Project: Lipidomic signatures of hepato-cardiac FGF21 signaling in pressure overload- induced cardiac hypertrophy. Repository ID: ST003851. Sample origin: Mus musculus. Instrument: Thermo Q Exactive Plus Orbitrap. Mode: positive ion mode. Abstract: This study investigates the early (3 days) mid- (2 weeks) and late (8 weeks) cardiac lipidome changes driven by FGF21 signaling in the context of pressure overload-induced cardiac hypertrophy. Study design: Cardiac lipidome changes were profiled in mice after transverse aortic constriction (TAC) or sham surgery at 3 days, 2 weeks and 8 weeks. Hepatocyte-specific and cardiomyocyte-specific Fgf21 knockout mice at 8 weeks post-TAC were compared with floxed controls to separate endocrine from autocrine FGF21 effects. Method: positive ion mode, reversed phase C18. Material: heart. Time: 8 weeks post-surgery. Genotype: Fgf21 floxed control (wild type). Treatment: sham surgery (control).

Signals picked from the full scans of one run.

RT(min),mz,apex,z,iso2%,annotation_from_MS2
4.21,828.555,8.4e6,1,13,PC 40:9; C48H78NO8P [M+H]+
4.39,786.508,8.2e6,1,-,PE 40:9; C45H72NO8P [M+H]+
4.42,878.570,1.2e7,1,17,PC 44:12; C52H80NO8P [M+H]+
4.46,804.555,4.5e6,1,-,PC 38:7; C46H78NO8P [M+H]+
4.49,177.124,1.5e6,-,-,
4.55,778.539,1.2e7,1,-,PC 36:6; C44H76NO8P [M+H]+
4.57,235.192,2.5e6,-,-,
4.64,780.554,6.1e6,1,-,
4.67,701.560,5.2e6,1,-,SM 34:2;O2; C39H77N2O6P [M+H]+
4.70,854.571,7.1e6,1,-,PC 42:10; C50H80NO8P [M+H]+
4.77,804.555,3.3e7,1,12,PC 38:7; C46H78NO8P [M+H]+
4.80,880.586,3.5e6,1,-,PC 44:11; C52H82NO8P [M+H]+
4.80,264.218,2.0e6,-,-,
4.83,221.176,2.1e6,-,-,C12H21N4+
4.86,754.539,1.3e6,-,-,
4.92,830.564,1.0e9,1,11,
4.92,184.073,1.7e7,-,-,
4.92,770.513,1.7e6,-,-,
4.95,762.508,1.5e7,1,-,PE 38:7; C43H72NO8P [M+H]+
4.95,625.520,1.5e6,-,-,
4.99,852.551,2.7e6,1,-,
5.02,730.539,4.1e6,1,-,PC 32:2; C40H76NO8P [M+H]+
5.11,689.560,2.7e6,1,-,
5.17,792.555,3.5e7,1,14,C45H79NO8P+
5.20,937.629,1.8e6,-,-,
5.24,788.523,2.3e8,1,13,
5.24,903.623,3.3e6,1,-,
5.24,623.504,2.0e6,-,-,
5.24,764.560,1.7e6,-,-,PC O-36:6; C44H78NO7P [M+H]+
5.24,810.505,1.5e6,1,-,
5.27,806.570,1.2e8,1,13,PC 38:6; C46H80NO8P [M+H]+
5.27,756.555,1.4e7,1,11,PC 34:3; C42H78NO8P [M+H]+
5.27,856.586,9.6e6,1,16,PC 42:9; C50H82NO8P [M+H]+
5.30,780.556,2.6e7,1,13,PC 36:5; C44H78NO8P [M+H]+
5.30,790.575,1.6e6,1,-,
5.37,832.586,2.2e7,1,14,PC 40:7; C48H82NO8P [M+H]+
5.37,818.571,9.0e6,1,10,C47H81NO8P+
5.37,762.508,2.4e6,-,-,
5.37,264.218,2.3e6,-,-,
5.37,719.571,2.1e6,-,-,
5.37,208.145,1.9e6,-,-,
5.39,720.497,1.8e6,-,-,
5.42,575.504,4.6e6,1,-,C37H68O5 [M+H-H2O]+
5.42,862.618,1.9e6,-,-,
5.42,208.133,1.3e6,-,-,
5.48,782.570,1.0e8,1,12,
5.48,814.575,8.4e6,1,-,
5.48,750.508,2.5e6,-,-,PE 37:6; C42H72NO8P [M+H]+
5.52,768.555,3.7e6,1,-,
5.52,264.218,2.1e6,-,-,
5.58,814.540,4.5e6,1,-,
5.58,746.513,1.3e6,1,-,
5.62,764.524,1.0e7,1,-,
5.65,738.508,2.3e6,-,-,PE 36:5; C41H72NO8P [M+H]+
5.67,790.540,8.4e6,1,-,
5.67,776.524,4.5e6,1,-,
5.67,197.129,2.2e6,-,-,
5.67,186.124,1.3e6,-,-,
5.67,177.124,1.3e6,-,-,
5.70,816.591,2.0e6,1,-,
5.73,744.555,5.3e6,1,-,C41H79NO8P+
5.73,794.571,3.0e6,1,-,
5.73,822.600,1.6e6,-,-,C47H85NO8P+
5.77,858.602,2.3e6,-,-,PC 42:8; C50H84NO8P [M+H]+
5.80,703.576,1.1e8,1,9,
5.83,806.566,3.2e9,1,13,
5.83,184.073,5.4e7,-,-,C5H15NO4P+
5.83,201.767,2.2e6,-,-,
5.83,790.578,1.4e6,1,-,PC O-38:7; C46H80NO7P [M+H]+
5.87,740.524,4.0e6,1,-,
5.87,369.351,3.4e6,1,-,C27H45+
5.87,651.535,2.5e6,1,-,
5.90,772.529,4.5e7,1,11,C45H75NO7P+
5.90,828.551,2.0e6,-,-,
5.96,706.539,1.3e7,1,12,PC 30:0; C38H76NO8P [M+H]+
5.96,770.571,2.4e6,1,-,C43H81NO8P+
5.96,778.576,1.7e6,1,-,
5.99,746.513,1.6e6,-,-,
6.02,832.584,2.4e8,1,13,PC 40:7; C48H82NO8P [M+H]+
6.02,854.567,1.2e6,-,-,
6.09,729.592,1.0e7,1,10,SM 36:2;O2; C41H81N2O6P [M+H]+
6.12,951.645,2.9e6,1,-,
6.12,190.134,1.9e6,-,-,
6.12,185.129,1.9e6,-,-,
6.16,836.545,3.0e7,1,15,PS 40:6; C46H78NO10P [M+H]+
6.16,734.513,2.7e6,-,-,
6.16,235.192,2.5e6,-,-,
6.16,792.554,2.0e6,1,-,C45H79NO8P+
6.16,264.218,1.9e6,-,-,
6.16,196.145,1.7e6,-,-,C10H18N3O+
6.19,732.555,2.9e7,1,9,
6.19,766.575,3.3e6,1,-,C44H81NO7P+
6.25,764.524,7.6e8,1,12,PE 38:6; C43H74NO8P [M+H]+
6.25,627.536,3.4e7,1,10,
6.25,858.602,1.0e7,1,13,PC 42:8; C50H84NO8P [M+H]+
6.25,904.592,8.8e6,1,-,
6.25,623.504,8.0e6,1,-,
6.25,879.623,7.5e6,1,13,
6.25,887.565,6.7e6,1,-,
6.25,946.639,2.9e6,1,-,
6.25,1002.665,2.1e6,1,-,
6.28,782.568,1.3e9,1,14,
6.28,184.074,3.2e7,1,-,
6.35,722.513,4.6e6,1,-,
6.35,748.529,3.9e6,-,-,
6.35,651.536,2.1e6,1,-,
6.35,760.530,1.3e6,-,-,
6.38,808.584,4.4e8,1,14,
6.41,790.537,4.2e8,1,14,
6.41,905.639,4.5e6,1,-,
6.41,742.576,1.4e6,1,-,PC O-34:3; C42H80NO7P [M+H]+
6.45,705.592,1.8e7,1,8,SM 34:0;O2; C39H81N2O6P [M+H]+
6.45,820.585,1.5e7,1,13,C47H83NO8P+
6.45,649.520,4.7e6,1,-,
6.45,774.545,2.1e6,1,-,
6.48,603.535,7.2e6,1,-,
6.48,196.145,1.4e6,-,-,C10H18N3O+
6.54,758.567,7.0e8,1,10,C42H81NO8P+
6.54,790.573,3.1e8,1,18,PC O-38:7; C46H80NO7P [M+H]+
6.54,577.520,2.6e7,1,8,C37H69O4+
6.54,834.602,1.2e7,1,-,PC 40:6; C48H84NO8P [M+H]+
6.54,766.560,4.4e6,1,-,
6.54,749.534,2.5e6,1,-,
6.54,864.633,2.2e6,1,-,
6.60,812.543,2.1e6,1,-,
6.67,816.556,3.8e6,1,-,
6.67,724.529,2.1e6,1,-,
6.70,820.586,7.0e7,1,15,C47H83NO8P+
6.70,717.592,1.2e7,1,-,SM 35:1;O2; C40H81N2O6P [M+H]+
6.73,784.586,2.0e8,1,12,
6.73,740.525,5.2e7,1,11,PE 36:4; C41H74NO8P [M+H]+
6.73,816.591,3.3e7,1,14,PC O-40:8; C48H82NO7P [M+H]+
6.73,855.623,1.3e6,-,-,
6.77,651.536,4.0e6,1,-,
6.77,965.661,2.9e6,1,-,
6.77,867.587,1.9e6,1,-,
6.77,850.561,1.4e6,1,-,
6.77,909.635,1.3e6,1,-,
6.80,846.602,2.4e6,1,-,
6.83,720.555,9.0e6,1,8,PC 31:0; C39H78NO8P [M+H]+
6.83,202.144,1.5e6,-,-,
6.89,792.591,1.2e8,1,13,PC O-38:6; C46H82NO7P [M+H]+
6.89,766.540,6.0e7,1,12,PE 38:5; C43H76NO8P [M+H]+
6.89,778.540,3.3e6,-,-,PE 39:6; C44H76NO8P [M+H]+
6.89,603.536,2.1e6,-,-,C39H72O5 [M+H-H2O]+
6.89,881.640,1.8e6,1,-,
6.95,629.551,3.0e6,-,-,
6.98,834.602,1.6e7,1,12,
6.98,792.557,6.0e6,1,-,C45H79NO8P+
7.02,808.586,7.3e7,1,12,
7.02,716.524,2.8e7,1,9,
7.02,818.607,2.0e7,1,14,
7.02,743.608,2.7e6,1,-,SM 37:2;O2; C42H83N2O6P [M+H]+
7.02,770.510,1.4e6,-,-,
7.02,1465.047,1.4e6,-,-,
7.05,364.261,2.0e6,-,-,
7.08,748.528,3.8e8,1,13,
7.08,766.575,4.4e7,1,12,C44H81NO7P+
7.08,1496.049,6.7e6,1,35,
7.08,863.628,4.7e6,1,-,
7.08,607.509,2.4e6,1,-,
7.08,266.284,2.1e6,-,-,
7.08,385.274,2.0e6,-,-,
7.08,508.283,1.3e6,-,-,
7.14,746.572,5.4e6,1,-,
7.14,242.186,5.1e6,-,-,
7.14,263.223,4.3e6,-,-,
7.14,249.207,3.9e6,-,-,
7.14,244.191,3.3e6,-,-,
7.14,176.118,3.2e6,-,-,
7.17,778.540,3.7e7,1,12,PE 39:6; C44H76NO8P [M+H]+
7.17,179.118,5.5e6,-,-,
7.17,199.181,3.7e6,-,-,
7.17,248.176,3.4e6,-,-,
7.17,170.154,3.0e6,-,-,
7.17,213.160,2.5e6,-,-,
7.17,264.218,2.3e6,-,-,
7.17,279.207,1.6e6,-,-,
7.17,255.170,1.5e6,-,-,
7.17,291.218,1.5e6,-,-,
7.20,742.540,1.6e7,1,10,
7.20,161.107,3.8e6,-,-,
7.20,221.176,2.1e6,-,-,C12H21N4+
7.20,275.223,1.6e6,-,-,
7.24,796.586,1.8e7,1,13,C45H83NO8P+
7.24,804.591,2.7e6,1,-,
7.24,185.165,2.6e6,-,-,C10H21N2O+
7.24,235.192,2.5e6,-,-,
7.24,290.234,2.1e6,-,-,
7.24,266.234,2.1e6,-,-,
7.24,214.155,1.7e6,-,-,
7.27,774.544,1.9e8,1,13,C45H77NO7P+
7.27,228.171,1.1e7,-,-,
7.27,810.602,6.3e6,1,-,
7.27,258.206,5.2e6,-,-,
7.27,270.218,4.8e6,-,-,
7.27,227.175,4.1e6,-,-,
7.27,208.181,3.5e6,-,-,
7.27,261.196,2.8e6,-,-,
7.27,889.644,2.6e6,1,-,
7.27,190.134,2.2e6,-,-,
7.27,220.145,2.0e6,-,-,
7.27,304.250,1.6e6,-,-,
7.27,237.207,1.6e6,-,-,
7.27,238.163,1.5e6,-,-,
7.27,235.144,1.4e6,-,-,
7.27,227.187,1.3e6,-,-,
7.27,164.118,1.2e6,-,-,
7.30,203.154,3.1e7,-,-,C13H19N2+
7.30,292.249,1.1e7,1,-,
7.30,232.181,8.7e6,-,-,C14H22N3+
7.30,306.265,4.9e6,-,-,
7.30,292.213,4.3e6,-,-,
7.30,252.218,4.1e6,-,-,
7.30,822.602,3.9e6,1,-,C47H85NO8P+
7.30,278.234,3.3e6,-,-,
7.30,206.173,2.8e6,-,-,
7.30,262.191,2.4e6,-,-,
7.30,253.202,2.2e6,-,-,
7.30,306.229,1.8e6,-,-,
7.30,220.170,1.8e6,-,-,
7.30,220.181,1.8e6,-,-,
7.30,796.526,1.8e6,1,-,
7.30,223.192,1.7e6,-,-,
7.30,251.223,1.6e6,-,-,
7.30,804.555,1.4e6,1,-,
7.30,182.129,1.3e6,-,-,
7.30,267.218,1.3e6,-,-,
7.30,280.202,1.3e6,-,-,
7.30,245.165,1.3e6,-,-,
7.30,169.142,1.2e6,-,-,
7.30,306.218,1.2e6,-,-,
7.33,235.181,2.6e6,-,-,
7.33,172.133,1.9e6,-,-,C9H18NO2+
7.33,267.254,1.8e6,-,-,
7.33,252.171,1.7e6,-,-,
7.37,228.196,2.3e6,-,-,
7.37,185.129,2.1e6,-,-,
7.37,290.223,1.8e6,-,-,
7.37,283.249,1.7e6,-,-,
7.37,153.102,1.6e6,-,-,
7.37,263.187,1.4e6,-,-,
7.37,278.223,1.3e6,-,-,
7.39,236.176,2.6e7,1,-,C13H22N3O+
7.39,750.545,1.2e7,1,12,
7.39,237.160,1.1e7,-,-,C13H21N2O2+
7.39,166.123,9.8e6,-,-,C10H16NO+
7.39,217.170,6.9e6,-,-,C14H21N2+
7.39,178.134,5.4e6,-,-,
7.39,241.191,4.9e6,-,-,
7.39,241.202,4.4e6,1,-,
7.39,277.202,4.2e6,-,-,
7.39,265.202,4.1e6,-,-,
7.39,219.186,3.9e6,-,-,C14H23N2+
7.39,284.233,3.0e6,-,-,
7.39,260.212,3.0e6,-,-,C16H26N3+
7.39,215.176,2.0e6,-,-,
7.39,240.171,1.7e6,-,-,
7.39,177.102,1.6e6,-,-,
7.39,243.170,1.5e6,-,-,
7.39,208.133,1.3e6,-,-,
7.39,280.249,1.2e6,-,-,
7.42,256.202,8.3e6,1,-,
7.42,194.165,6.8e6,-,-,C11H20N3+
7.42,276.207,4.6e6,-,-,
7.42,206.165,4.1e6,-,-,
7.42,151.123,4.0e6,-,-,C9H15N2+
7.42,196.181,3.1e6,-,-,C11H22N3+
7.42,180.150,2.9e6,-,-,C10H18N3+
7.42,253.166,1.9e6,-,-,
7.42,239.187,1.8e6,-,-,
7.42,252.123,1.8e6,-,-,
7.42,212.176,1.7e6,-,-,
7.42,222.196,1.6e6,-,-,
7.42,226.191,1.4e6,-,-,
7.46,222.160,3.1e7,1,-,C12H20N3O+
7.46,742.576,1.2e7,1,11,PC O-34:3; C42H80NO7P [M+H]+
7.46,250.191,7.3e6,-,-,
7.46,768.592,7.0e6,1,11,PC O-36:4; C44H82NO7P [M+H]+
7.46,199.144,2.6e6,-,-,
7.46,233.165,2.2e6,-,-,
7.46,250.203,2.1e6,-,-,
7.46,193.170,2.1e6,-,-,
7.46,225.160,1.8e6,-,-,C12H21N2O2+
7.46,257.186,1.4e6,-,-,
7.46,186.124,1.4e6,-,-,
7.46,177.124,1.3e6,-,-,
7.46,233.184,1.3e6,-,-,
7.49,766.540,1.2e7,1,9,C43H77NO8P+
7.49,204.158,4.4e6,-,-,
7.49,207.149,3.5e6,-,-,
7.49,238.155,3.2e6,-,-,
7.49,252.207,3.0e6,1,-,
7.49,264.207,2.6e6,-,-,
7.49,237.196,2.3e6,-,-,
7.49,279.218,2.2e6,-,-,
7.49,248.212,2.2e6,-,-,
7.49,210.160,2.0e6,-,-,C11H20N3O+
7.49,208.145,1.8e6,-,-,
7.49,184.144,1.7e6,-,-,
7.49,255.218,1.6e6,-,-,
7.49,273.207,1.5e6,-,-,
7.49,266.186,1.5e6,-,-,
7.49,229.155,1.5e6,-,-,
7.49,215.139,1.3e6,-,-,
7.49,196.170,1.3e6,-,-,
7.55,794.607,2.2e7,1,12,
7.55,772.586,1.5e7,1,10,C43H83NO8P+
7.55,804.592,5.0e6,1,-,C47H83NO7P+
7.55,777.564,1.7e6,-,-,
7.58,856.582,1.8e6,-,-,C48H84NO8P [M+Na]+
7.58,798.603,1.3e6,-,-,
7.62,724.529,2.9e7,1,11,
7.62,810.603,1.6e7,1,13,
7.62,820.625,1.7e6,-,-,PC O-40:6; C48H86NO7P [M+H]+
7.65,834.596,2.4e9,1,11,
7.65,837.591,3.5e6,-,-,
7.68,184.073,4.0e7,1,-,
7.68,208.774,1.6e6,-,-,
7.72,731.608,6.1e7,1,10,
7.72,744.591,8.5e6,1,12,
7.75,750.544,3.9e7,1,10,
7.75,860.616,1.6e7,1,16,
7.75,754.539,3.6e6,1,-,PE 37:4; C42H76NO8P [M+H]+
7.82,734.571,3.2e8,1,11,
7.82,790.774,5.7e6,1,-,
7.82,789.768,3.7e6,-,-,
7.82,762.544,3.5e6,1,-,C44H77NO7P+
7.82,235.192,2.1e6,-,-,
7.82,780.556,1.3e6,-,-,
7.82,788.762,1.2e6,-,-,
7.85,1468.132,3.5e6,1,48,
7.85,756.552,1.2e6,-,-,
7.88,770.607,1.8e6,1,-,
7.95,776.559,6.5e6,1,13,
7.95,682.541,1.4e6,1,-,
7.95,1494.148,1.2e6,1,-,
7.98,166.123,8.8e6,-,-,C10H16NO+
7.98,235.192,2.4e6,-,-,
8.01,700.529,1.3e7,1,10,
8.01,782.568,2.4e6,1,-,C42H82NNaO8P+
8.01,267.254,1.5e6,-,-,
8.04,757.625,2.7e7,1,7,SM 38:2;O2; C43H85N2O6P [M+H]+
8.07,760.583,5.3e8,1,12,PC 34:1; C42H82NO8P [M+H]+
8.10,752.561,3.1e6,1,-,
8.10,820.587,1.3e6,1,-,
8.14,762.545,1.3e7,1,11,
8.14,783.638,1.2e6,1,-,
8.20,726.544,3.2e6,1,-,
8.20,768.555,1.4e6,-,-,
8.23,907.654,8.0e6,1,20,
8.26,792.554,8.7e8,1,12,PE 40:6; C45H78NO8P [M+H]+
8.26,810.600,8.1e8,1,14,PC 38:4; C46H84NO8P [M+H]+
8.26,651.536,9.4e6,1,14,
8.36,836.615,2.2e8,1,14,
8.36,818.569,1.5e7,1,16,
8.43,692.523,1.3e6,-,-,
8.46,750.545,5.4e6,1,10,
8.46,862.633,1.2e6,1,-,
8.49,848.617,4.6e6,1,13,C49H87NO8P+
8.58,733.623,1.2e6,1,-,
8.62,818.607,2.7e7,1,12,PC O-40:7; C48H84NO7P [M+H]+
8.62,794.607,1.2e6,1,-,
8.65,786.601,3.1e8,1,12,PC 36:2; C44H84NO8P [M+H]+
8.65,808.583,2.5e6,1,-,
8.68,718.539,6.9e6,1,11,PE 34:1; C39H76NO8P [M+H]+
8.71,813.621,3.8e6,1,-,
8.78,778.555,1.7e7,1,13,
8.81,663.455,8.1e6,1,-,
8.81,722.528,3.9e6,1,-,
8.81,790.555,1.4e6,1,-,
8.87,768.554,3.5e8,1,12,
8.87,848.617,6.2e7,1,15,C49H87NO8P+
8.87,883.655,8.2e6,1,17,
8.87,627.536,5.2e6,1,-,
8.87,235.192,2.4e6,-,-,
8.90,745.624,2.1e7,1,10,SM 37:1;O2; C42H85N2O6P [M+H]+
8.93,771.638,1.9e6,1,-,
8.97,718.576,3.8e6,1,-,PC O-32:1; C40H80NO7P [M+H]+
8.97,790.537,1.6e6,-,-,
9.00,794.570,2.7e7,1,13,PE 40:5; C45H80NO8P [M+H]+
9.00,264.218,2.2e6,-,-,
9.03,748.586,2.8e6,1,-,PC 33:0; C41H82NO8P [M+H]+
9.10,634.541,1.8e6,-,-,
9.15,820.623,5.9e6,1,15,PC O-40:6; C48H86NO7P [M+H]+
9.22,862.633,8.2e6,1,17,PC 42:6; C50H88NO8P [M+H]+
9.25,744.556,4.9e7,1,11,C41H79NO8P+
9.25,744.591,2.0e7,1,11,
9.25,859.655,2.0e6,1,-,
9.25,790.612,1.7e6,1,-,
9.28,836.617,5.6e7,1,14,
9.28,774.603,8.0e6,1,-,
9.28,184.074,3.5e6,-,-,
9.31,812.617,3.3e7,1,13,PC 38:3; C46H86NO8P [M+H]+
9.31,771.639,4.9e6,1,-,SM 39:2;O2; C44H87N2O6P [M+H]+
9.31,891.660,4.4e6,1,16,
9.31,752.560,3.9e6,1,-,
9.35,776.560,2.9e8,1,13,C45H79NO7P+
9.35,794.606,3.6e6,1,-,PC O-38:5; C46H84NO7P [M+H]+
9.35,635.541,1.8e6,1,-,
